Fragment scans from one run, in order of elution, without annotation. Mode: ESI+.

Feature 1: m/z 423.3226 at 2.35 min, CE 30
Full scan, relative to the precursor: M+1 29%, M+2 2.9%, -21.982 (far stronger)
+++ (> 30 %): m/z 59.0612	92.1034	423.3218
++ (10–30 %): m/z 94.9392	134.9586	226.8246	257.9987	268.1165	286.1965	327.1026	394.4100

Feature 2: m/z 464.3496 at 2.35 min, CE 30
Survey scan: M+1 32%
+++ (> 30 %): m/z 423.3228
+ (≤ 10 %): m/z 92.0997	92.1049

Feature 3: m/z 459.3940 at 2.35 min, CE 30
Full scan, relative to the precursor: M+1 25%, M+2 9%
+++ (> 30 %): m/z 59.0612
+ (≤ 10 %): m/z 347.1415

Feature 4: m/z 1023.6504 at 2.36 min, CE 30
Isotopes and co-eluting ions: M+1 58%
+++ (> 30 %): m/z 195.0525	196.9646	395.2295	534.4731	906.7548	932.1450

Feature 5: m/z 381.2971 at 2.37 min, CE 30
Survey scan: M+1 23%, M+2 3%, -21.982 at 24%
+++ (> 30 %): m/z 92.1011	92.1059	265.2721	381.2985
++ (10–30 %): m/z 59.0613	92.8963	96.0625	128.9484

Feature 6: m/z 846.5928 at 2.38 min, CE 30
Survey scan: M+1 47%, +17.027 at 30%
+++ (> 30 %): m/z 92.1042	184.0733
+ (≤ 10 %): m/z 67.2735	76.1206	110.0513	117.5552	229.5241

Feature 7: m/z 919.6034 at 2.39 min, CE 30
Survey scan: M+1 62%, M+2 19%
+++ (> 30 %): m/z 220.8849	291.9371	341.4155	419.1063	637.9935

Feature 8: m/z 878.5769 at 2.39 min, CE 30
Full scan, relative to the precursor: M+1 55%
+++ (> 30 %): m/z 92.1017	163.1115	184.0731	415.1740	471.2386	527.2978
++ (10–30 %): m/z 83.0503	219.1748	232.0942	469.1371	471.2983	563.2272	619.2859	620.0433	675.3442	715.9280	731.4100

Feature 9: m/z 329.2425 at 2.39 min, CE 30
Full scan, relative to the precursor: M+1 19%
+++ (> 30 %): m/z 73.8998	92.1009	92.1059	170.8923

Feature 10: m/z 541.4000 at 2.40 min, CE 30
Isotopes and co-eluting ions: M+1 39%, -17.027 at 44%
+++ (> 30 %): m/z 59.0612
++ (10–30 %): m/z 92.1020	275.7263
+ (≤ 10 %): m/z 57.0273	140.1234	212.1485	300.1628	432.0872

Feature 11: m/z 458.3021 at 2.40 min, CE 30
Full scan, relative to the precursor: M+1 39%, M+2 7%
+++ (> 30 %): m/z 59.0612	174.0309	192.0414
++ (10–30 %): m/z 80.9521	92.1018	147.0280	400.2475

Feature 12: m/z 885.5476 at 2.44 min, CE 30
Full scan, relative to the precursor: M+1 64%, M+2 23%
+++ (> 30 %): m/z 95.0860	145.1011	184.0730	267.2096	285.2212	311.2972	341.3038	514.3422	625.5120
++ (10–30 %): m/z 131.0856	258.1250	271.1019	311.3319	436.9129	523.5533

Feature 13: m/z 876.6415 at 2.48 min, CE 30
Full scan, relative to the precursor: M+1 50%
+++ (> 30 %): m/z 184.0732
++ (10–30 %): m/z 92.1030
+ (≤ 10 %): m/z 818.5745

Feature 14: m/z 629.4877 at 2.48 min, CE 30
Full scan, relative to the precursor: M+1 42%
+++ (> 30 %): m/z 59.0612
++ (10–30 %): m/z 92.0996	92.1050	496.9581
+ (≤ 10 %): m/z 263.8342	328.0648

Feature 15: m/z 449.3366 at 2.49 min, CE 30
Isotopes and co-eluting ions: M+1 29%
+++ (> 30 %): m/z 59.0612

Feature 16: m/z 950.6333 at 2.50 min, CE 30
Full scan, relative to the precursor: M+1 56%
+++ (> 30 %): m/z 259.1690
+ (≤ 10 %): m/z 203.1064

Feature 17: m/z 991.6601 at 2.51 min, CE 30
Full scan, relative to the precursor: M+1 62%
+++ (> 30 %): m/z 68.9217	90.0921	92.1000	92.1058	96.8661	681.0670	903.5815	946.9735

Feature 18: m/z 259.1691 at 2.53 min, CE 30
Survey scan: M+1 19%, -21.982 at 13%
+++ (> 30 %): m/z 57.0706	101.0599	111.0442	129.0548	175.9843	203.1068	259.1703
++ (10–30 %): m/z 71.0866	89.8721	126.8937	185.0115	231.2022

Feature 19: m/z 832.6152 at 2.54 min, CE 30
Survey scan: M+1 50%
+++ (> 30 %): m/z 184.0733
+ (≤ 10 %): m/z 66.9336	77.0647	86.0968	149.0443	200.8054	209.8270	244.8660	262.0049	367.7622	420.8282	521.3239

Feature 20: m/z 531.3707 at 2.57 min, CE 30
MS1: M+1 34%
+++ (> 30 %): m/z 59.0612
+ (≤ 10 %): m/z 80.6712	92.1048	100.3062	114.6959	235.1137

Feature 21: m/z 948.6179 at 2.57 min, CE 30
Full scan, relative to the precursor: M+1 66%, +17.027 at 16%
+++ (> 30 %): m/z 259.1692
++ (10–30 %): m/z 101.7368	369.8620	591.6882

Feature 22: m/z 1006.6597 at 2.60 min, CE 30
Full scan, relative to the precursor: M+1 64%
+++ (> 30 %): m/z 163.1113	219.1736	321.1313	377.1958	415.1736	469.1839	471.2392	487.1953	599.3152	635.2386	684.8935	781.2346
++ (10–30 %): m/z 83.0494	138.8339	211.7505	266.9059	361.1110

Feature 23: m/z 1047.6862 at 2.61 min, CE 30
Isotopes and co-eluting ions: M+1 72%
+++ (> 30 %): m/z 92.1041	128.0882	208.2419	318.3091	443.0930	806.2524

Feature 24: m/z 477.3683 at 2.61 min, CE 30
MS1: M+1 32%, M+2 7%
+++ (> 30 %): m/z 59.0612
+ (≤ 10 %): m/z 92.1028	218.8382

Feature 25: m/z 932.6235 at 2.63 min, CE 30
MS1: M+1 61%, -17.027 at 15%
+++ (> 30 %): m/z 259.1689
++ (10–30 %): m/z 92.1014
+ (≤ 10 %): m/z 69.0042	92.1078	160.0829	227.0283	284.7757	318.1751	439.8456	452.9286	455.9529	662.1486

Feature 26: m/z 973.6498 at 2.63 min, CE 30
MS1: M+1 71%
+++ (> 30 %): m/z 92.1008	92.1062	211.8733	696.1804	700.0446	784.5922	932.5424

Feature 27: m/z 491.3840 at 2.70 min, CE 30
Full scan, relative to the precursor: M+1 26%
+++ (> 30 %): m/z 59.0612
+ (≤ 10 %): m/z 175.9463	196.0061	218.9147	254.2124	265.9852

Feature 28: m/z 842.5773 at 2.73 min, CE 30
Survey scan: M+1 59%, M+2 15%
+++ (> 30 %): m/z 59.0612
++ (10–30 %): m/z 184.0730	184.9923	230.1040	234.1844	362.6863	549.1938	717.1068
+ (≤ 10 %): m/z 66.0263

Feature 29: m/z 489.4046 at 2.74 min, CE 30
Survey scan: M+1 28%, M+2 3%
+++ (> 30 %): m/z 59.0612
+ (≤ 10 %): m/z 79.9771	80.9653	92.1013	93.8922

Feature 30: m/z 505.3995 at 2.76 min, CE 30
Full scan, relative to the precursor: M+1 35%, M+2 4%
+++ (> 30 %): m/z 59.0612
++ (10–30 %): m/z 92.1024

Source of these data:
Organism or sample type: Homo sapiens
Acquired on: Thermo Q Exactive Orbitrap
Study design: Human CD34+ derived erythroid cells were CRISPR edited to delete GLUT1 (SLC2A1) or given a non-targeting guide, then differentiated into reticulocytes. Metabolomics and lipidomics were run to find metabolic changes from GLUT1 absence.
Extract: MeOH:MeCN:H2O (5:3:2)
Method: lipidomics, positive mode
Material: cultured CD34+-derived reticulocytes
Project: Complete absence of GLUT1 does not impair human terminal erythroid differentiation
